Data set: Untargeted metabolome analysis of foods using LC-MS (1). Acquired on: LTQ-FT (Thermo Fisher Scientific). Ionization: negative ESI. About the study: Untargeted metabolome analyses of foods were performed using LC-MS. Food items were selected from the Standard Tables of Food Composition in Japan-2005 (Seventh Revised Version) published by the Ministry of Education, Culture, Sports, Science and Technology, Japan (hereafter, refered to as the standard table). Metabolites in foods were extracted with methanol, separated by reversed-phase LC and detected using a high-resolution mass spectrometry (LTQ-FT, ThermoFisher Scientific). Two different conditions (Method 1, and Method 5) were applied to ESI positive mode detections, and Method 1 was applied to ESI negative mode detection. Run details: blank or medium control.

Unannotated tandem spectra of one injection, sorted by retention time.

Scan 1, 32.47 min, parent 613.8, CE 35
big peaks, >30% at m/z 439.0, 525.9, 568.0, 569.2, 590.2, 590.9, 604.7.
mid-size peaks, 10-30% at m/z 191.0, 523.9, 565.2, 566.7, 582.4, 596.9, 605.4.
small peaks, <10% at m/z 541.7, 555.3, 576.0, 594.7.

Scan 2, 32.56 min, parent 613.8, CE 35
big peaks, >30% at m/z 463.0, 567.1, 567.8, 569.3, 595.2.
mid-size peaks, 10-30% at m/z 497.7, 522.9, 525.9, 545.7, 579.4, 583.4, 603.5.
small peaks, <10% at m/z 341.0, 584.7, 598.1.

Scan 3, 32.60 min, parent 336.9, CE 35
big peaks, >30% at m/z 190.8, 290.8, 292.9, 319.2.
mid-size peaks, 10-30% at m/z 288.7.
small peaks, <10% at m/z 146.8.

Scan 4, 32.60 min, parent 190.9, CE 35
big peaks, >30% at m/z 146.8.
small peaks, <10% at m/z 172.9.

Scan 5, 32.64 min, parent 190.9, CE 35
big peaks, >30% at m/z 146.9.
small peaks, <10% at m/z 173.0.

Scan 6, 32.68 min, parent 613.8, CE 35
big peaks, >30% at m/z 567.8, 582.6, 595.8.
mid-size peaks, 10-30% at m/z 327.1, 483.3, 524.0, 525.6, 570.4, 583.7, 591.2, 594.8, 600.1.
small peaks, <10% at m/z 288.2, 460.0, 542.1, 569.4, 581.3, 601.9.

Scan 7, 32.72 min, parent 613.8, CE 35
big peaks, >30% at m/z 567.6, 569.9, 585.4, 590.5, 594.9, 613.9.
mid-size peaks, 10-30% at m/z 525.8, 588.0, 591.3, 596.0.
small peaks, <10% at m/z 528.1, 544.6, 545.4, 562.4, 596.8.

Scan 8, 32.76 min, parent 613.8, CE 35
big peaks, >30% at m/z 568.0, 590.3, 591.0, 596.0, 597.0, 604.7.
mid-size peaks, 10-30% at m/z 467.9, 542.8.
small peaks, <10% at m/z 477.0, 541.9, 583.8.

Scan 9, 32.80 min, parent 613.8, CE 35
big peaks, >30% at m/z 212.9, 468.1, 523.7, 545.0, 546.0, 554.9, 556.3, 566.3, 567.8, 583.1, 584.9, 591.2, 592.6, 603.9, 613.7.
mid-size peaks, 10-30% at m/z 387.8, 531.3, 570.4.

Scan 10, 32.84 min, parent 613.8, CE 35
big peaks, >30% at m/z 581.5, 590.3, 595.7.
mid-size peaks, 10-30% at m/z 247.9, 461.9, 576.4, 592.0, 604.3.
small peaks, <10% at m/z 526.0, 543.2, 569.6, 572.7, 583.7.

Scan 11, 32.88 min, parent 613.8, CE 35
big peaks, >30% at m/z 466.9, 523.8, 549.5, 568.3, 590.3, 591.5, 596.0, 604.3.
mid-size peaks, 10-30% at m/z 376.9, 526.0, 537.6, 548.8, 561.6, 586.8, 587.9.
small peaks, <10% at m/z 271.4, 514.8, 567.3.

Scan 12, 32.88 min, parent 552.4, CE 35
big peaks, >30% at m/z 448.7, 484.8, 505.9, 506.8, 508.5, 509.7, 512.2, 526.6, 529.9, 535.0, 543.3.
mid-size peaks, 10-30% at m/z 468.8, 479.0, 483.9, 488.9, 505.1, 512.9, 552.8.

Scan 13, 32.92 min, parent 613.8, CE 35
big peaks, >30% at m/z 570.1, 578.0, 595.9, 604.6.
mid-size peaks, 10-30% at m/z 487.3, 525.2, 545.8, 557.9, 563.6, 568.7, 591.2, 613.8.
small peaks, <10% at m/z 539.7, 548.9, 556.4, 582.7.

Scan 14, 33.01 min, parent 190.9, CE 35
big peaks, >30% at m/z 146.8.
mid-size peaks, 10-30% at m/z 173.0.

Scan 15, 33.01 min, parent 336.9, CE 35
big peaks, >30% at m/z 190.9, 291.0, 292.8.
mid-size peaks, 10-30% at m/z 319.0.
small peaks, <10% at m/z 147.0, 205.7, 237.0, 263.0, 269.4, 301.2, 336.8.

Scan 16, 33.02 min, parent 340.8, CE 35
big peaks, >30% at m/z 295.0, 296.9, 322.8.
mid-size peaks, 10-30% at m/z 327.6.
small peaks, <10% at m/z 226.1, 250.8, 283.2, 294.1, 304.3, 313.0, 313.8, 321.2, 340.9.

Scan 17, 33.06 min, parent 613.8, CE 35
big peaks, >30% at m/z 466.9, 472.1, 526.1, 545.8, 556.1, 568.0, 569.9, 577.2, 590.1, 595.9, 596.7, 605.4.
mid-size peaks, 10-30% at m/z 528.7, 550.4, 569.0.

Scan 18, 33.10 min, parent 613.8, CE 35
big peaks, >30% at m/z 525.2, 542.0, 574.0, 587.7, 590.4, 603.3, 604.3.
mid-size peaks, 10-30% at m/z 184.1, 521.9, 568.4, 570.0, 579.0, 581.2, 584.8, 595.0, 597.1, 600.6.
small peaks, <10% at m/z 557.3.

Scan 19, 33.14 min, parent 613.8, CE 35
big peaks, >30% at m/z 523.9, 539.4, 569.4, 590.8.
mid-size peaks, 10-30% at m/z 596.7.

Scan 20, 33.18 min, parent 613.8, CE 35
big peaks, >30% at m/z 542.8, 568.8, 577.5, 590.7, 595.5, 604.6, 613.8.
mid-size peaks, 10-30% at m/z 469.2, 523.9, 525.9, 536.0, 552.0, 579.1, 586.9.
small peaks, <10% at m/z 567.9.

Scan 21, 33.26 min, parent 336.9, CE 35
big peaks, >30% at m/z 190.9, 292.8.
mid-size peaks, 10-30% at m/z 262.8, 291.0.
small peaks, <10% at m/z 146.8, 318.9.

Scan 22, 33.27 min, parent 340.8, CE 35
big peaks, >30% at m/z 294.8, 296.9, 322.9.
small peaks, <10% at m/z 250.7, 278.8, 312.9.

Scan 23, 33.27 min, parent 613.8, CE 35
big peaks, >30% at m/z 523.8, 567.8, 568.8, 590.8, 591.7.
mid-size peaks, 10-30% at m/z 498.5, 511.0, 523.2, 524.6, 539.6, 555.8, 563.0, 569.6, 581.5.
small peaks, <10% at m/z 294.3, 468.0, 525.8, 548.1.

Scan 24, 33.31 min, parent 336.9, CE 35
big peaks, >30% at m/z 291.1, 292.9.
mid-size peaks, 10-30% at m/z 146.8, 190.9, 289.9, 319.3.
small peaks, <10% at m/z 219.9, 251.1, 262.8, 265.0, 285.0, 317.0, 337.0.

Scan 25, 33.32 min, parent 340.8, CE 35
big peaks, >30% at m/z 294.9, 296.9, 322.9.
mid-size peaks, 10-30% at m/z 309.8, 313.1.
small peaks, <10% at m/z 156.8, 182.6, 200.0, 237.1, 248.9, 250.9, 265.2, 267.2, 268.9, 280.9, 305.4, 320.1, 321.0.

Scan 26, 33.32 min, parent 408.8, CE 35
big peaks, >30% at m/z 295.1, 313.1, 341.0, 362.3, 364.9, 408.9.
mid-size peaks, 10-30% at m/z 245.0, 266.8, 279.2, 293.4, 335.1, 350.2, 352.8, 354.0, 362.9, 389.7.
small peaks, <10% at m/z 361.1, 390.6.

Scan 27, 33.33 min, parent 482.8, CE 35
big peaks, >30% at m/z 415.3, 439.3, 459.3, 464.9.
mid-size peaks, 10-30% at m/z 227.0, 280.9, 339.5, 392.9, 395.1, 397.1, 437.1, 447.0, 450.7, 460.0, 463.9, 465.5, 473.5.
small peaks, <10% at m/z 414.6.

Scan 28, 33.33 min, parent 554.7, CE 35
big peaks, >30% at m/z 507.9, 508.9, 532.6, 545.4.
mid-size peaks, 10-30% at m/z 458.0, 463.1, 467.8, 475.3, 510.3, 514.2, 522.5, 535.0.
small peaks, <10% at m/z 434.5, 442.7, 446.9, 511.4, 527.3, 537.1.

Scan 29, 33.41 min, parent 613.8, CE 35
big peaks, >30% at m/z 453.9, 534.1, 566.6, 567.8, 577.8, 590.4, 599.2.
mid-size peaks, 10-30% at m/z 413.9, 433.4, 526.1, 539.8, 550.1, 587.5, 596.1, 604.0.
small peaks, <10% at m/z 322.9, 543.5, 572.8.

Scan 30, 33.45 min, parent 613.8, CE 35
big peaks, >30% at m/z 339.8, 546.3, 560.7, 569.1, 595.9.
mid-size peaks, 10-30% at m/z 479.0, 489.0, 505.0, 523.9, 540.0, 561.3, 566.9, 569.9, 580.2.
small peaks, <10% at m/z 521.8, 605.3.

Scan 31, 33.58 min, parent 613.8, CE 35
big peaks, >30% at m/z 566.0, 567.0, 570.0, 577.3, 584.9, 595.9, 604.5, 613.8.
mid-size peaks, 10-30% at m/z 471.1, 515.5, 522.1, 523.0, 544.7, 551.3, 576.2, 590.2, 593.9, 598.8.

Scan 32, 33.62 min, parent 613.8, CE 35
big peaks, >30% at m/z 524.4, 542.2, 589.4, 590.6, 596.1, 604.4, 605.1.
mid-size peaks, 10-30% at m/z 464.6, 525.8, 566.6, 568.3, 577.1, 582.2, 595.0.

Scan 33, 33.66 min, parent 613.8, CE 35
big peaks, >30% at m/z 509.0, 567.8, 571.9, 595.1, 596.4, 604.3.
mid-size peaks, 10-30% at m/z 466.9, 509.7, 523.7, 526.1.
small peaks, <10% at m/z 398.9, 550.2, 588.5, 590.1.

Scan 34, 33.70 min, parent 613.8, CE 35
big peaks, >30% at m/z 567.5, 577.9, 590.3, 595.3, 596.1, 602.9.
mid-size peaks, 10-30% at m/z 361.5, 464.0, 523.9, 528.7, 540.3, 556.0, 566.3, 568.8.
small peaks, <10% at m/z 444.0, 462.1, 524.7.

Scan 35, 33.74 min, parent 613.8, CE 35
big peaks, >30% at m/z 604.9.
mid-size peaks, 10-30% at m/z 586.6.

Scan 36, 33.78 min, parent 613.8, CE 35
big peaks, >30% at m/z 557.7, 568.0, 569.8, 595.7.
mid-size peaks, 10-30% at m/z 435.9.

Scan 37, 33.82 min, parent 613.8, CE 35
big peaks, >30% at m/z 546.4, 566.8, 569.3, 590.0, 590.8, 595.9.
mid-size peaks, 10-30% at m/z 414.1, 528.3, 541.8, 549.1, 570.4, 577.9, 586.5, 603.8, 605.2.
small peaks, <10% at m/z 539.8, 567.8, 574.9.

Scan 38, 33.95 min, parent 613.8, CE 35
big peaks, >30% at m/z 530.6, 567.8, 569.9, 590.8, 604.3.
mid-size peaks, 10-30% at m/z 393.0, 469.6, 500.4, 523.8, 542.1, 584.7, 594.5, 596.2.
small peaks, <10% at m/z 462.6, 546.1.

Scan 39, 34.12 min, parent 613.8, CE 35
big peaks, >30% at m/z 523.8, 567.2, 605.0.
mid-size peaks, 10-30% at m/z 359.0, 362.2, 495.9, 561.2, 576.8, 596.1, 597.0.
small peaks, <10% at m/z 435.9, 518.4, 538.8, 590.7.

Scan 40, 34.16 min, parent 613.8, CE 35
big peaks, >30% at m/z 590.3.

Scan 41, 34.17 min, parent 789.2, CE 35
big peaks, >30% at m/z 654.5, 691.4, 742.7, 744.5, 751.7, 765.2, 774.8.
mid-size peaks, 10-30% at m/z 626.6, 662.7, 683.5, 698.6, 743.8, 766.1.
small peaks, <10% at m/z 761.6, 770.4.

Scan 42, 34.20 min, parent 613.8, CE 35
big peaks, >30% at m/z 498.0, 568.0, 569.3, 577.7, 581.9, 584.4, 587.6, 595.8.
mid-size peaks, 10-30% at m/z 567.4, 591.6, 594.7, 604.5.
small peaks, <10% at m/z 522.2.

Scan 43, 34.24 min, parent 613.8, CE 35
big peaks, >30% at m/z 467.9, 517.8, 525.7, 534.0, 562.3, 568.0, 570.0, 573.0, 582.2, 583.4, 593.9, 595.9.
mid-size peaks, 10-30% at m/z 241.2, 339.0, 385.0, 579.0, 581.6, 604.9.

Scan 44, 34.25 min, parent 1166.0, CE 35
big peaks, >30% at m/z 1006.1.
small peaks, <10% at m/z 1106.5, 1126.6.

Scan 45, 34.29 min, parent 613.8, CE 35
big peaks, >30% at m/z 493.1, 523.8, 525.8, 539.7, 566.8, 569.3, 590.3, 590.9, 594.5, 596.0, 605.0.
mid-size peaks, 10-30% at m/z 463.9, 552.1, 567.8, 570.3, 613.4.

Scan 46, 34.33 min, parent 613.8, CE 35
big peaks, >30% at m/z 556.5, 570.4, 590.4, 595.3.
mid-size peaks, 10-30% at m/z 376.4, 539.7, 548.5, 567.2, 582.4, 591.3.
small peaks, <10% at m/z 435.8, 465.9, 514.7, 522.2, 577.8, 595.9.

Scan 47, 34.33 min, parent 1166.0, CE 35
big peaks, >30% at m/z 1005.9.
mid-size peaks, 10-30% at m/z 1001.7, 1109.3, 1150.7.
small peaks, <10% at m/z 1077.4.

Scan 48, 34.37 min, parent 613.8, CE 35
big peaks, >30% at m/z 253.9, 485.1, 549.9, 567.5, 569.2, 572.8, 595.8, 605.2.
mid-size peaks, 10-30% at m/z 489.9, 545.3, 550.7, 568.2, 592.7, 596.4, 614.1.

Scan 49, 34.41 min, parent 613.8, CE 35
big peaks, >30% at m/z 521.0, 567.6, 590.6, 595.4, 605.4.
mid-size peaks, 10-30% at m/z 185.0, 245.2, 489.1, 570.0, 582.2, 604.5.
small peaks, <10% at m/z 524.1.

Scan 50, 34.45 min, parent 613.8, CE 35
big peaks, >30% at m/z 567.9, 590.8, 595.3, 604.7.
mid-size peaks, 10-30% at m/z 204.9, 568.6, 585.2, 595.9, 610.9.
small peaks, <10% at m/z 468.9, 474.0, 524.8, 543.1, 551.0, 578.0, 586.9, 591.5, 596.8.

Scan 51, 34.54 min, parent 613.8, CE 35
big peaks, >30% at m/z 525.8, 569.1, 585.8, 595.8.
mid-size peaks, 10-30% at m/z 523.9, 551.9, 568.1, 570.2, 583.2, 584.3, 590.1, 590.7.
small peaks, <10% at m/z 483.9, 545.6, 556.9, 566.9.

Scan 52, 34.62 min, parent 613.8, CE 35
big peaks, >30% at m/z 567.8, 590.2, 595.9.
mid-size peaks, 10-30% at m/z 468.1, 553.4, 554.2, 591.0, 595.1.
small peaks, <10% at m/z 317.0, 452.1, 528.9, 566.7, 570.1.

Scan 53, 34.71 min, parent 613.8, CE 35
big peaks, >30% at m/z 568.0, 568.8, 590.8, 595.1.
mid-size peaks, 10-30% at m/z 555.8, 567.0, 569.7, 605.0.
small peaks, <10% at m/z 405.3, 412.9, 506.4, 510.9.

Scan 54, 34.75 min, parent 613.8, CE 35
big peaks, >30% at m/z 568.5, 570.1, 581.3.
mid-size peaks, 10-30% at m/z 595.6.

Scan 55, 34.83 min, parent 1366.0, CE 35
big peaks, >30% at m/z 805.5, 1152.0.

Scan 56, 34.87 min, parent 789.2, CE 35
big peaks, >30% at m/z 625.4, 742.6, 743.6, 746.6.
mid-size peaks, 10-30% at m/z 642.7, 753.5, 769.0, 772.7, 774.6.
small peaks, <10% at m/z 719.4, 744.7, 745.5.

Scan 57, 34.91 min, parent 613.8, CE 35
big peaks, >30% at m/z 426.4, 468.0, 522.1, 551.0, 567.6, 569.7, 587.2, 595.2, 596.5.
mid-size peaks, 10-30% at m/z 466.3, 495.3, 525.7, 544.8, 568.6, 577.9.

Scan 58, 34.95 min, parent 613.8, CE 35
big peaks, >30% at m/z 568.1, 570.3, 595.7, 604.3.
mid-size peaks, 10-30% at m/z 339.7, 466.6, 480.0, 519.6, 575.8, 611.5.
small peaks, <10% at m/z 258.4, 424.9, 508.4, 545.0, 559.5, 572.7, 585.6, 596.9.

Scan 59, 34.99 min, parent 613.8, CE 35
big peaks, >30% at m/z 526.0, 554.8, 559.6, 590.4, 595.4, 596.5.
mid-size peaks, 10-30% at m/z 467.0, 512.4, 524.4, 541.0, 567.9, 568.9, 570.7, 587.9, 604.8.
small peaks, <10% at m/z 329.3, 613.6.

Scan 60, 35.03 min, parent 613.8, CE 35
big peaks, >30% at m/z 551.4, 567.4, 568.0, 584.0, 586.8, 593.3, 595.4.
mid-size peaks, 10-30% at m/z 482.0, 526.1, 573.1, 582.5, 605.3, 614.0.
small peaks, <10% at m/z 540.9, 554.5, 561.0, 570.9, 587.8.

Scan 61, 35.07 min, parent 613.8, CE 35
big peaks, >30% at m/z 242.4, 503.2, 526.6, 567.0, 590.3, 595.4, 596.0, 597.4.
mid-size peaks, 10-30% at m/z 232.0, 466.8, 523.9, 568.2, 569.5, 576.1, 581.2.
small peaks, <10% at m/z 465.1.

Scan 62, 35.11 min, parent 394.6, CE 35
big peaks, >30% at m/z 203.0, 267.2, 299.0, 348.1, 349.0, 350.0, 376.0.
mid-size peaks, 10-30% at m/z 245.0, 263.1, 296.7, 305.2, 331.0, 337.1, 351.2, 359.1, 375.0, 377.1.
small peaks, <10% at m/z 289.1.

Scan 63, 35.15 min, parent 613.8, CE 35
big peaks, >30% at m/z 524.3, 525.7, 540.2, 567.1, 568.0, 569.2, 582.8, 595.3, 595.9, 596.7, 613.9.
mid-size peaks, 10-30% at m/z 552.4, 555.0, 570.0, 573.1, 577.7, 593.6, 599.1.

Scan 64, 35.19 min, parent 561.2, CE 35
big peaks, >30% at m/z 514.7, 543.0.
mid-size peaks, 10-30% at m/z 425.1, 543.8, 552.2.
small peaks, <10% at m/z 408.2, 472.9, 487.9, 516.9, 523.9, 525.0, 550.4.

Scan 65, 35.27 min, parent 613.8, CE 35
big peaks, >30% at m/z 567.7, 578.0, 591.3, 595.9.
mid-size peaks, 10-30% at m/z 464.0, 480.0, 524.1, 525.8, 542.9, 544.0, 552.8, 568.7, 570.9, 590.4, 604.4, 605.0.

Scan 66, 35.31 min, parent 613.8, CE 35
big peaks, >30% at m/z 546.2, 555.7, 567.8, 568.8, 569.8, 595.2, 599.3, 613.6.
mid-size peaks, 10-30% at m/z 424.0, 525.2, 548.8, 557.5, 564.7, 567.0, 588.0, 596.4.
small peaks, <10% at m/z 574.4, 586.2.

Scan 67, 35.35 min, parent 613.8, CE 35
big peaks, >30% at m/z 525.8, 546.2, 567.4, 570.0, 590.8, 595.5.
mid-size peaks, 10-30% at m/z 381.1, 542.8, 568.3, 581.4.

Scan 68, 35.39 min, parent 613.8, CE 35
big peaks, >30% at m/z 569.8, 590.3.
mid-size peaks, 10-30% at m/z 448.9, 515.1, 516.9, 523.5, 524.8, 536.6, 551.4, 567.8, 575.0, 595.2, 605.0.
small peaks, <10% at m/z 222.8, 493.3, 530.1, 556.1, 583.4.

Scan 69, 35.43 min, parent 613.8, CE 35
big peaks, >30% at m/z 483.1, 521.1, 557.0, 566.7, 567.7, 569.0, 577.2, 579.0, 594.9, 596.4, 603.7.
mid-size peaks, 10-30% at m/z 467.0, 526.1, 591.1, 604.4.
small peaks, <10% at m/z 525.4.

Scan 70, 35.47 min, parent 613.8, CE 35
big peaks, >30% at m/z 524.1, 551.2, 568.0, 568.9, 569.7, 581.3, 585.7, 590.9, 594.7, 595.6, 604.8.
mid-size peaks, 10-30% at m/z 467.8, 521.3, 527.6, 539.3, 567.0, 582.0, 586.7.

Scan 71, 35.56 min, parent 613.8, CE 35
big peaks, >30% at m/z 525.6, 567.8, 577.9, 582.4, 605.3.
mid-size peaks, 10-30% at m/z 378.6, 433.8, 494.9, 528.0, 545.7, 555.3, 561.4, 570.3, 590.2, 595.6.
small peaks, <10% at m/z 528.7, 549.7, 556.4.

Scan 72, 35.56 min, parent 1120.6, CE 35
big peaks, >30% at m/z 314.7.

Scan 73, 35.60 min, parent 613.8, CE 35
big peaks, >30% at m/z 567.8, 596.6.
mid-size peaks, 10-30% at m/z 461.9, 481.1, 525.8, 539.8, 604.4, 613.9.
small peaks, <10% at m/z 485.5, 497.6, 521.1, 529.6, 546.1, 552.9, 567.1, 569.1, 573.9, 591.4.

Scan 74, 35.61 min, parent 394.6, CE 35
big peaks, >30% at m/z 307.0, 332.9, 348.4, 351.1, 367.2, 372.9, 376.0, 377.1.
mid-size peaks, 10-30% at m/z 221.9, 225.9, 295.0, 305.8, 309.0, 331.2, 333.5, 339.3, 340.9, 380.8.
